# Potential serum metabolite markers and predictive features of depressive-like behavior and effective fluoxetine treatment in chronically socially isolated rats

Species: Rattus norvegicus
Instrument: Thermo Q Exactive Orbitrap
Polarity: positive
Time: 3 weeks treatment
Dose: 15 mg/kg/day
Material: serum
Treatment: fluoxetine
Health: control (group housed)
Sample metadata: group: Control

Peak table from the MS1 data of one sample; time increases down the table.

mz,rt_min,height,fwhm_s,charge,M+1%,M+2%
652.410,2.91,1.0e5,13,-,-,-
162.055,2.97,1.4e6,16,-,-,-
163.058,2.97,3.3e5,16,-,-,-
454.209,3.02,1.3e6,13,-,-,-
749.204,3.02,8.6e5,13,-,-,-
60.045,3.02,6.1e5,32,-,-,-
120.065,3.02,4.5e5,19,-,-,-
116.053,3.02,4.1e5,13,-,-,-
168.061,3.02,3.3e5,13,-,-,-
237.105,3.02,3.0e5,10,-,-,-
145.031,3.02,2.3e5,16,-,-,-
116.061,3.07,6.8e5,23,-,-,-
554.153,3.07,6.2e5,13,-,-,-
143.007,3.07,4.3e5,23,-,-,-
357.156,3.07,3.6e5,13,-,-,-
125.010,3.07,3.3e5,26,-,-,-
130.065,3.07,2.3e5,29,-,-,-
239.089,3.13,1.5e6,19,-,-,-
240.079,3.13,1.2e6,29,-,-,-
238.072,3.13,9.2e5,23,-,-,-
91.053,3.13,2.4e5,26,-,-,-
144.089,3.13,2.2e5,19,-,-,-
77.037,3.13,1.9e5,16,-,-,-
182.036,3.13,1.9e5,29,-,-,-
89.038,3.13,1.7e5,23,-,-,-
238.119,3.18,1.6e6,23,-,-,-
238.075,3.18,1.4e6,19,-,-,-
238.138,3.18,1.1e6,16,-,-,-
153.069,3.18,1.0e6,19,-,-,-
154.077,3.18,9.7e5,19,-,-,-
725.205,3.18,9.7e5,16,-,-,-
475.190,3.18,9.1e5,23,1,26,85
238.126,3.18,8.7e5,19,-,-,-
168.081,3.18,8.5e5,19,-,-,-
238.129,3.18,7.5e5,19,-,-,-
237.999,3.18,5.8e5,23,-,-,-
144.093,3.18,4.9e5,19,-,-,-
238.062,3.18,4.8e5,29,-,-,-
238.051,3.18,4.3e5,29,-,-,-
251.121,3.18,3.8e5,16,-,-,-
238.154,3.18,3.3e5,16,-,-,-
149.015,3.18,3.1e5,19,-,-,-
144.057,3.18,2.7e5,23,-,-,-
142.077,3.18,2.5e5,29,-,-,-
127.053,3.18,2.0e5,29,-,-,-
60.274,3.18,2.0e5,19,-,-,-
101.071,3.18,1.8e5,36,-,-,-
125.008,3.18,1.8e5,23,-,-,-
60.023,3.23,1.5e6,19,-,-,-
129.070,3.23,1.4e6,19,1,15,-
115.053,3.23,1.3e6,23,-,-,-
140.026,3.23,1.2e6,16,-,-,-
115.054,3.23,1.2e6,26,-,-,-
141.010,3.23,1.1e6,19,-,-,-
143.085,3.23,6.9e5,19,-,-,-
118.065,3.23,6.9e5,16,-,-,-
138.994,3.23,6.8e5,16,-,-,-
142.023,3.23,4.2e5,23,-,-,-
137.014,3.23,4.1e5,19,-,-,-
237.091,3.23,3.6e5,26,-,-,-
114.010,3.23,3.1e5,23,-,-,-
141.069,3.23,3.0e5,19,-,-,-
101.037,3.23,3.0e5,23,-,-,-
138.009,3.23,2.6e5,26,-,-,-
172.088,3.23,2.6e5,29,-,-,-
116.057,3.23,2.3e5,26,-,-,-
115.049,3.23,2.3e5,23,-,-,-
157.088,3.23,2.1e5,19,-,-,-
102.045,3.23,2.0e5,26,-,-,-
140.991,3.23,2.0e5,26,-,-,-
495.652,3.23,1.7e5,26,-,-,-
67.053,3.23,1.4e5,23,-,-,-
117.064,3.23,1.4e5,26,-,-,-
587.173,3.29,7.4e5,13,-,-,-
248.083,3.29,6.9e5,26,-,-,-
719.193,3.29,5.8e5,16,-,-,-
177.046,3.29,5.8e5,23,-,-,-
589.171,3.29,5.7e5,13,-,-,-
130.077,3.29,4.3e5,23,-,-,-
154.042,3.29,2.5e5,23,-,-,-
264.053,3.34,1.0e6,19,-,-,-
84.057,3.34,6.2e5,68,-,-,-
137.046,3.34,4.7e5,13,-,-,-
245.112,3.40,1.7e5,13,-,-,-
640.440,3.45,7.3e5,13,1,34,-
102.069,3.45,4.6e5,13,-,-,-
184.060,3.45,4.2e5,13,-,-,-
170.117,3.45,3.9e5,23,-,-,-
227.102,3.45,3.6e5,39,-,-,-
414.130,3.45,2.6e5,23,-,-,-
170.081,3.45,1.3e5,19,-,-,-
777.520,3.45,1.2e5,16,-,-,-
79.050,3.45,1.1e5,16,-,-,-
267.133,3.45,1.1e5,16,-,-,-
284.330,3.50,8.3e5,13,1,15,-
250.458,3.50,2.0e5,16,-,-,-
103.063,3.56,8.4e5,16,-,-,-
102.069,3.56,6.3e5,13,-,-,-
219.174,3.56,3.1e5,29,-,-,-
102.062,3.56,2.9e5,16,-,-,-
